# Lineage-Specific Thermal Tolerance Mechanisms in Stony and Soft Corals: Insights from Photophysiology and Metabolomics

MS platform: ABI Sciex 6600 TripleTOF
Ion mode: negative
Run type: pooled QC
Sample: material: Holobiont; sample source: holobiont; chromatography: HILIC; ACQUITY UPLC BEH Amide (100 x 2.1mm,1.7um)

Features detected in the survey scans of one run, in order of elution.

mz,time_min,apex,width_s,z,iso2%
99.020,5.51,1.0e7,3,-,-
137.987,5.51,1.2e6,3,-,-
240.018,5.51,7.9e5,3,-,-
259.013,5.52,7.0e5,3,-,-
154.947,5.53,7.5e5,14,-,-
93.009,5.54,5.0e6,4,-,-
194.906,5.54,4.7e6,4,-,-
359.015,5.54,1.4e6,12,1,16
172.958,5.54,1.4e6,7,-,-
112.040,5.55,9.4e6,3,1,-
245.043,5.55,7.2e6,3,1,-
195.906,5.55,7.7e5,5,-,-
160.062,5.56,4.9e6,5,1,-
341.109,5.56,3.3e6,4,1,-
156.030,5.58,1.7e6,3,-,-
99.020,5.59,9.8e6,5,-,-
106.041,5.59,7.2e6,19,-,-
82.041,5.59,4.7e6,19,-,-
301.141,5.59,4.5e6,3,1,-
140.072,5.60,6.8e6,3,1,-
184.062,5.60,2.2e6,3,-,-
685.160,5.64,8.6e5,3,-,-
180.064,5.65,2.4e6,3,-,-
588.834,5.66,1.7e6,9,1,47
490.857,5.66,1.6e6,8,-,-
628.770,5.66,7.7e5,8,-,-
165.019,5.68,5.4e6,4,1,-
238.859,5.68,1.7e6,6,-,-
121.030,5.68,1.7e6,5,-,-
546.824,5.68,1.3e6,8,-,-
432.815,5.68,1.1e6,8,-,-
158.970,5.68,6.8e5,7,-,-
236.861,5.69,7.5e6,6,-,-
232.046,5.69,4.0e6,3,-,-
294.903,5.69,3.4e6,7,1,23
334.838,5.69,3.1e6,7,-,-
392.880,5.69,3.0e6,8,1,27
350.869,5.69,2.7e6,8,-,-
252.892,5.69,2.7e6,6,-,-
114.980,5.69,1.3e6,7,-,-
644.801,5.69,1.1e6,7,-,-
352.867,5.69,8.9e5,6,-,-
530.793,5.69,8.2e5,7,-,-
336.836,5.69,8.1e5,8,-,-
726.746,5.69,7.7e5,7,-,-
292.828,5.69,6.9e5,6,-,-
159.030,5.70,2.7e6,15,1,-
448.847,5.70,1.3e6,8,-,-
686.811,5.70,1.0e6,8,-,-
160.062,5.71,4.4e6,5,1,-
88.040,5.71,1.5e6,6,-,-
180.030,5.72,9.4e6,7,1,-
226.072,5.72,7.4e6,7,1,-
212.057,5.72,1.9e6,11,-,-
166.015,5.72,1.2e6,10,-,-
487.253,5.72,8.1e5,6,-,-
99.020,5.73,9.7e6,3,-,-
120.009,5.73,1.0e6,5,-,-
486.250,5.75,2.6e6,5,-,-
138.971,5.75,2.4e6,3,-,-
198.992,5.75,2.4e6,3,-,-
470.255,5.75,8.7e5,7,-,-
528.260,5.75,8.6e5,5,-,-
376.906,5.77,6.7e5,8,-,-
99.009,5.79,1.1e6,20,-,-
94.981,5.79,8.8e5,16,-,-
193.035,5.80,2.7e6,7,-,-
122.036,5.80,1.9e6,31,-,-
157.098,5.80,1.8e6,5,-,-
163.025,5.80,1.4e6,17,-,-
218.031,5.80,1.0e6,3,-,-
165.041,5.80,7.9e5,23,-,-
103.004,5.80,7.0e5,21,-,-
202.120,5.81,1.4e6,6,-,-
243.018,5.81,8.8e5,4,-,-
184.109,5.81,7.9e5,5,-,-
126.056,5.82,1.6e7,3,1,-
114.056,5.82,1.5e7,4,1,-
158.046,5.82,9.3e6,5,1,-
197.057,5.82,9.0e6,3,1,-
167.046,5.82,8.2e6,3,1,-
170.046,5.82,3.1e6,3,-,-
301.141,5.82,9.1e5,4,-,-
157.062,5.83,2.3e6,4,-,-
319.115,5.83,1.8e6,3,-,-
146.082,5.83,1.5e6,4,-,-
220.119,5.83,1.1e6,4,-,-
99.020,5.84,9.9e6,7,-,-
195.051,5.84,1.0e6,21,-,-
285.028,5.84,8.0e5,8,-,-
101.024,5.85,2.2e6,7,-,-
495.184,5.85,6.7e5,3,-,-
129.019,5.86,4.6e6,3,-,-
212.068,5.86,7.7e5,9,-,-
82.041,5.87,4.7e6,10,1,-
225.007,5.87,9.4e5,3,-,-
149.072,5.89,8.1e6,5,1,-
145.014,5.89,3.5e6,5,1,-
509.188,5.89,2.2e6,3,1,-
525.161,5.89,1.9e6,3,1,-
167.083,5.89,1.1e6,4,-,-
599.117,5.89,8.3e5,3,-,-
341.077,5.89,7.1e5,4,-,-
101.024,5.90,3.4e6,5,-,-
325.102,5.90,2.4e6,5,1,-
325.089,5.90,2.3e6,5,1,16
225.088,5.90,1.8e6,5,-,-
341.065,5.90,7.0e5,5,-,-
269.114,5.92,1.3e6,3,-,-
191.056,5.92,1.0e6,11,-,-
130.051,5.93,8.6e5,20,-,-
193.072,5.94,5.3e6,4,1,5
175.061,5.94,1.3e6,5,-,-
125.024,5.94,8.4e5,4,-,-
205.035,5.95,6.8e5,4,-,-
187.025,5.95,6.8e5,5,-,-
161.046,5.96,3.0e6,5,1,-
108.020,5.97,3.0e6,181,-,-
205.000,5.97,1.8e6,18,-,-
176.093,5.97,7.6e5,18,-,-
172.063,5.98,1.2e6,13,-,-
286.087,5.98,7.1e5,7,-,-
106.041,6.00,7.1e6,50,-,-
404.105,6.00,4.4e6,3,1,-
377.086,6.00,2.5e6,3,1,33
401.130,6.00,8.8e5,3,-,-
423.115,6.00,7.6e5,4,-,-
236.990,6.01,8.3e5,12,-,-
503.162,6.02,1.9e6,4,1,-
359.015,6.02,1.2e6,10,-,-
116.929,6.04,7.2e6,11,-,-
93.009,6.04,5.2e6,16,-,-
195.906,6.04,1.2e6,9,-,-
171.041,6.04,9.4e5,7,-,-
99.020,6.05,1.0e7,13,-,-
194.906,6.05,8.4e6,9,-,-
87.020,6.05,6.1e6,75,-,-
82.030,6.05,3.5e6,53,-,-
74.025,6.05,1.2e6,196,-,-
117.929,6.06,8.6e5,12,-,-
82.041,6.07,4.4e6,25,-,-
635.003,6.07,6.8e5,3,-,-
172.958,6.08,2.9e6,11,-,-
191.020,6.08,2.3e6,3,-,-
156.103,6.08,9.4e5,3,-,-
282.096,6.10,3.1e6,3,-,-
172.098,6.10,7.3e5,3,-,-
304.078,6.10,7.0e5,3,-,-
141.008,6.13,1.8e6,5,-,-
392.938,6.13,1.0e6,10,-,-
162.960,6.13,9.6e5,3,-,-
310.935,6.13,7.5e5,3,-,-
450.980,6.14,1.4e7,8,1,-
368.977,6.14,9.6e6,9,-,-
286.974,6.14,7.1e6,10,-,-
204.971,6.14,5.8e6,11,-,-
516.952,6.14,5.2e6,9,-,-
434.949,6.14,5.1e6,9,-,-
474.941,6.14,1.9e6,3,-,-
662.908,6.14,1.3e6,8,-,-
540.913,6.14,1.1e6,4,-,-
329.988,6.15,3.5e6,8,1,-
675.899,6.15,1.5e6,7,-,-
569.934,6.15,1.4e6,7,-,-
781.863,6.15,1.2e6,6,-,-
850.876,6.15,9.2e5,7,-,-
600.968,6.15,9.0e5,6,-,-
557.978,6.15,8.5e5,8,-,-
933.887,6.16,3.9e6,5,-,-
826.914,6.16,2.9e6,7,-,-
716.900,6.16,2.7e6,7,-,-
871.882,6.16,2.1e6,6,-,-
179.056,6.16,1.7e6,4,-,-
713.437,6.16,1.5e6,6,-,-
783.459,6.16,1.5e6,4,-,-
766.420,6.16,1.4e6,7,-,-
599.456,6.16,1.2e6,6,-,-
182.013,6.16,1.2e6,7,-,-
881.909,6.16,1.1e6,5,-,-
840.908,6.16,1.1e6,7,-,-
714.952,6.16,9.9e5,5,-,-
936.844,6.16,8.9e5,3,-,-
1046.773,6.16,6.9e5,7,-,-
720.951,6.17,5.9e6,7,-,-
671.934,6.17,4.4e6,5,-,-
810.883,6.17,4.0e6,6,1,-
606.971,6.17,3.4e6,5,2,-
775.443,6.17,3.2e6,5,2,-
851.884,6.17,3.1e6,5,-,-
560.978,6.17,3.0e6,7,1,-
912.883,6.17,2.8e6,5,-,-
734.442,6.17,2.8e6,5,2,-
642.981,6.17,2.8e6,6,1,-
693.440,6.17,2.6e6,5,2,-
754.438,6.17,2.4e6,5,-,-
986.869,6.17,2.3e6,5,-,-
537.017,6.17,1.9e6,5,-,-
744.912,6.17,1.9e6,8,-,-
478.975,6.17,1.7e6,7,-,-
1138.895,6.17,1.7e6,5,-,-
